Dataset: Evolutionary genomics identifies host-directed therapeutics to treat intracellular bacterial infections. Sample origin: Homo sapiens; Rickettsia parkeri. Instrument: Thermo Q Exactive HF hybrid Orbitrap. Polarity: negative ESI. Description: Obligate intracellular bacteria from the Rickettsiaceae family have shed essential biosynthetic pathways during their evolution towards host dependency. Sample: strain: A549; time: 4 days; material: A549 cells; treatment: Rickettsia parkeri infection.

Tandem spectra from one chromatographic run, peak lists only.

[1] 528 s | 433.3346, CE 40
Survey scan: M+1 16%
59.012 (100), 152.995 (17), 187.959 (12), 301.791 (19)

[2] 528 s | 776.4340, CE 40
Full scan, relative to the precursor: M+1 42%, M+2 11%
451.451 (100), 776.433 (44)

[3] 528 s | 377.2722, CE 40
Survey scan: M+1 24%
59.077 (11), 181.114 (14), 301.762 (17), 301.805 (100), 307.978 (13)

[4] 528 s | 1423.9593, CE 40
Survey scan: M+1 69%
152.995 (61), 253.217 (59), 279.232 (69), 281.248 (34), 415.224 (15), 669.447 (21), 671.468 (11), 695.463 (12), 697.482 (23), 1423.961 (100)

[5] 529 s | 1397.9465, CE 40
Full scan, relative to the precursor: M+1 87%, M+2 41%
152.995 (46), 253.217 (76), 279.232 (34), 281.248 (26), 389.209 (17), 643.434 (11), 669.450 (25), 671.466 (26), 697.481 (12), 1397.946 (100)

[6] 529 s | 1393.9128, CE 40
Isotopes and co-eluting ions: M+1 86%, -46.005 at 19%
152.995 (21), 154.877 (4), 227.201 (9), 253.217 (64), 254.944 (6), 279.233 (6), 281.248 (20), 301.776 (5), 829.439 (5), 1393.915 (100)

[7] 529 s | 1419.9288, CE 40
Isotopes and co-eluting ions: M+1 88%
152.995 (23), 214.951 (2), 253.217 (50), 254.943 (5), 279.233 (22), 281.249 (18), 301.801 (2), 827.426 (4), 829.436 (4), 1419.931 (100)

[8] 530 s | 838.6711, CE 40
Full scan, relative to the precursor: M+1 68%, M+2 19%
221.829 (20), 239.030 (20), 301.802 (23), 308.020 (20), 391.356 (95), 393.374 (100), 450.299 (22), 838.661 (30)

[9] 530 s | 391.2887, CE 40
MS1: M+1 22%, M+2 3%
59.013 (100)

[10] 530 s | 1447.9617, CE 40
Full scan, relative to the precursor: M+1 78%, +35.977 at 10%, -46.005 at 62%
152.995 (50), 253.217 (53), 279.233 (37), 281.249 (34), 389.211 (8), 671.468 (11), 693.455 (8), 697.483 (9), 719.462 (11), 1447.961 (100)

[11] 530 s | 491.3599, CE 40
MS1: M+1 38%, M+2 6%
53.382 (35), 70.508 (37), 79.774 (35), 104.722 (41), 114.529 (37), 156.435 (37), 238.581 (37), 301.811 (100), 306.749 (40), 476.981 (38)

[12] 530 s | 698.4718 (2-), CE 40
152.995 (27), 253.217 (100), 254.221 (7), 279.233 (46), 281.248 (69), 301.793 (36), 389.208 (19), 415.229 (9), 417.239 (7), 698.481 (6)

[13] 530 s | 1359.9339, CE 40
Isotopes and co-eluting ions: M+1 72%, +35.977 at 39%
152.995 (55), 227.201 (27), 253.217 (69), 267.233 (28), 281.248 (32), 301.795 (23), 389.208 (14), 631.431 (14), 671.462 (15), 1359.930 (100)

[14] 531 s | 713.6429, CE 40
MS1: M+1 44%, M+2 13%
61.987 (100), 301.790 (6)

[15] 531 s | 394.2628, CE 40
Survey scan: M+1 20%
59.012 (24), 61.987 (100), 66.073 (26), 90.978 (25), 218.783 (26), 301.791 (50)

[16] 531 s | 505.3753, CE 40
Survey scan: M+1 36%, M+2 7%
59.013 (100), 301.771 (6), 445.350 (5)

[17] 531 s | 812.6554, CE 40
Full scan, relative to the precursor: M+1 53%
78.958 (32), 294.239 (8), 301.801 (62), 365.343 (100), 393.375 (99), 462.866 (9), 564.991 (8), 812.657 (35)

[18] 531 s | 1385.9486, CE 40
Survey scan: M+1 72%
152.995 (52), 253.217 (89), 267.233 (41), 281.248 (30), 389.208 (18), 643.434 (13), 657.451 (22), 671.470 (21), 685.484 (11), 1385.948 (100)

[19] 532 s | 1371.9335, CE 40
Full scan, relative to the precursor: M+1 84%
96.968 (7), 152.995 (53), 227.202 (13), 253.217 (94), 279.232 (10), 281.248 (32), 389.211 (21), 643.434 (31), 671.468 (32), 1371.931 (100)

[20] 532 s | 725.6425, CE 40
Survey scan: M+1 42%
61.987 (100), 216.873 (5), 269.192 (4), 301.790 (21), 489.086 (5), 579.174 (5)

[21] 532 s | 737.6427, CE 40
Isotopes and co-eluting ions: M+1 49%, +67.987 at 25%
55.048 (4), 61.987 (100), 100.957 (4), 183.150 (4), 192.923 (5), 200.232 (4)

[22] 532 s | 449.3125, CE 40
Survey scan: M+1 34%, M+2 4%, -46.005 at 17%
99.921 (23), 150.152 (23), 187.143 (22), 301.781 (100), 325.927 (22), 331.077 (34), 380.920 (24), 439.295 (30)

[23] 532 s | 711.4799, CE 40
59.013 (36), 61.987 (100), 152.994 (20), 253.218 (52), 279.233 (42), 281.248 (51), 301.770 (31), 301.812 (32), 415.222 (14), 651.650 (42)

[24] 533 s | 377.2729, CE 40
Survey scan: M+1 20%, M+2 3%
72.708 (40), 97.329 (38), 106.683 (37), 115.928 (35), 122.571 (38), 178.442 (43), 276.445 (41), 301.795 (100)

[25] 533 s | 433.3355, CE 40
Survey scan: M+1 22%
59.013 (100), 69.976 (11), 78.969 (12), 97.095 (14), 145.886 (15), 208.170 (13), 272.273 (15), 301.795 (19)

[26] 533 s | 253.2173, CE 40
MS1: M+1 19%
62.010 (1), 253.217 (100)

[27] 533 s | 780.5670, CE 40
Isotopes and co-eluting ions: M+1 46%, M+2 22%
61.987 (100), 102.047 (4), 258.754 (4), 301.792 (8), 460.745 (5), 706.117 (5)

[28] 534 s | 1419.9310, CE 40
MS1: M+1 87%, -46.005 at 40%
152.995 (23), 253.217 (50), 254.946 (5), 279.233 (21), 281.249 (23), 301.788 (4), 389.214 (3), 827.424 (4), 1084.289 (3), 1419.930 (100)

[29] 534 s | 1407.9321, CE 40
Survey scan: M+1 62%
152.995 (25), 161.995 (3), 253.217 (63), 253.245 (5), 267.233 (31), 281.249 (24), 301.786 (5), 652.536 (3), 801.404 (4), 1407.931 (100)

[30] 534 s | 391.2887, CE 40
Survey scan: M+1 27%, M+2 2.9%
59.013 (100)

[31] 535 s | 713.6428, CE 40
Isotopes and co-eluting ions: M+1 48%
61.987 (100), 301.772 (11), 301.817 (7)

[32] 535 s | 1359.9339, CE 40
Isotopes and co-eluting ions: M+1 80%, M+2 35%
152.995 (42), 227.201 (23), 253.217 (54), 267.233 (21), 281.248 (25), 301.783 (11), 389.211 (11), 631.435 (14), 671.466 (12), 1359.935 (100)

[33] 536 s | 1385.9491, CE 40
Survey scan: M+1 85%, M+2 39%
152.995 (58), 253.217 (95), 267.233 (43), 281.249 (30), 389.210 (15), 643.435 (12), 657.450 (22), 671.466 (22), 685.482 (14), 1385.947 (100)

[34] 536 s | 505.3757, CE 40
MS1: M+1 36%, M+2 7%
59.013 (100), 301.783 (10), 445.354 (8)

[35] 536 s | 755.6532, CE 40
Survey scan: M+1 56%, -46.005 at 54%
61.987 (100), 301.805 (6)

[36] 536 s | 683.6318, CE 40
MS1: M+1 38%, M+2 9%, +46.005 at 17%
59.013 (4), 61.987 (100), 301.794 (6), 478.451 (5)

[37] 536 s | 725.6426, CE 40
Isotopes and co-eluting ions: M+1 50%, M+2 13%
61.987 (100)

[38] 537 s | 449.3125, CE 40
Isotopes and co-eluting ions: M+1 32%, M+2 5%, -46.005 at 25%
53.914 (37), 266.861 (33), 301.767 (49), 301.807 (100)

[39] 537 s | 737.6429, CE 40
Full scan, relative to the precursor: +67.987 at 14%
61.987 (100), 107.068 (5), 110.071 (5), 252.142 (5), 301.789 (8), 329.976 (5), 488.279 (5), 657.935 (6)

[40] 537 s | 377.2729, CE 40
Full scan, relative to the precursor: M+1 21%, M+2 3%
60.381 (25), 108.554 (31), 114.526 (30), 132.736 (29), 132.950 (27), 143.355 (31), 192.210 (32), 301.806 (100)

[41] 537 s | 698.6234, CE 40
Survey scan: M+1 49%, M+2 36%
76.019 (33), 281.249 (37), 301.771 (100), 301.812 (93), 329.134 (32), 352.325 (34)

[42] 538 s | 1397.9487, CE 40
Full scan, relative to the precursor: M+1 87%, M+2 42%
152.995 (58), 253.217 (73), 279.233 (26), 281.248 (49), 301.804 (14), 389.208 (16), 669.448 (27), 671.469 (25), 697.479 (10), 1397.947 (100)

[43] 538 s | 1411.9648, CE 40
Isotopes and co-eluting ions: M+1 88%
152.995 (69), 253.217 (73), 267.233 (46), 279.233 (50), 281.249 (38), 389.210 (14), 669.450 (14), 671.466 (16), 683.466 (14), 1411.964 (100)

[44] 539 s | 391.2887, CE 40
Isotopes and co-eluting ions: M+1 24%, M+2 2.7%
59.012 (100), 301.788 (8)

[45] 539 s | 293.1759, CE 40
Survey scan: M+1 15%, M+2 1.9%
96.959 (16), 136.088 (18), 177.091 (8), 192.116 (19), 193.159 (34), 220.146 (51), 221.154 (100), 236.105 (61), 249.185 (14), 293.176 (46)

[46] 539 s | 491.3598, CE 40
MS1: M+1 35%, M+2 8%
55.449 (15), 134.174 (17), 301.797 (100), 363.020 (18)

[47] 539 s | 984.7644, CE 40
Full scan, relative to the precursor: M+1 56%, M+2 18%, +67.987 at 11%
78.958 (14), 167.974 (8), 253.218 (9), 281.248 (100), 301.773 (19), 301.813 (20), 309.278 (12), 421.408 (40), 646.484 (12), 910.726 (79)

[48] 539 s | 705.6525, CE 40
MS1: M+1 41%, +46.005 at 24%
59.013 (32), 61.987 (17), 77.035 (11), 110.872 (10), 301.792 (100), 662.637 (18)

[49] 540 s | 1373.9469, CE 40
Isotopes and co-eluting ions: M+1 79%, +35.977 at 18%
152.995 (60), 227.201 (52), 253.217 (59), 281.248 (60), 363.194 (9), 389.211 (12), 417.241 (8), 645.451 (31), 671.467 (26), 1373.947 (100)

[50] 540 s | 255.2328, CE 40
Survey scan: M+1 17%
255.201 (2), 255.233 (100)

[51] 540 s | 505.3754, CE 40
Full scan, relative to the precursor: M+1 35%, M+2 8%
59.013 (100), 301.771 (7), 301.813 (6), 445.355 (10)

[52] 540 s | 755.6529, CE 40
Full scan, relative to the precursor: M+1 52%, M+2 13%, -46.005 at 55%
61.987 (100), 301.790 (5)

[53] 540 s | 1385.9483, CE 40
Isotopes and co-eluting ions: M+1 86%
152.995 (51), 253.217 (74), 267.233 (37), 281.248 (30), 389.210 (14), 643.435 (13), 657.450 (25), 671.466 (21), 685.482 (11), 1385.948 (100)

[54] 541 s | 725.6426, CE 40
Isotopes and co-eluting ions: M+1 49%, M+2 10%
61.987 (100)

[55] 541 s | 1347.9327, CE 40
152.995 (59), 227.201 (76), 253.218 (27), 255.233 (29), 281.249 (48), 363.196 (12), 617.420 (9), 645.454 (26), 673.477 (13), 1347.929 (100)

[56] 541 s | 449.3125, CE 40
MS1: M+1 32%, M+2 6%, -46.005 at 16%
68.180 (10), 92.572 (12), 98.655 (12), 121.755 (11), 225.640 (13), 301.794 (100)

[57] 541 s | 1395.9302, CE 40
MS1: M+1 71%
152.995 (29), 155.102 (3), 227.201 (32), 253.217 (41), 254.944 (5), 255.233 (4), 281.249 (41), 803.426 (4), 829.445 (4), 1395.931 (100)

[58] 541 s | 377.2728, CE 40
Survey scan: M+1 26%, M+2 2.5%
70.037 (10), 84.911 (11), 86.021 (9), 143.162 (9), 176.985 (9), 301.795 (100)

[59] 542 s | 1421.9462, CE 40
152.995 (23), 157.991 (4), 253.217 (69), 254.944 (5), 281.249 (37), 301.804 (5), 389.210 (4), 829.446 (10), 1421.946 (100)

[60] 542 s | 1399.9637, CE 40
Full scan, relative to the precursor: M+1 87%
96.968 (6), 152.995 (48), 253.217 (100), 281.249 (49), 389.210 (16), 407.220 (6), 417.242 (6), 671.467 (54), 727.492 (5), 1399.963 (82)
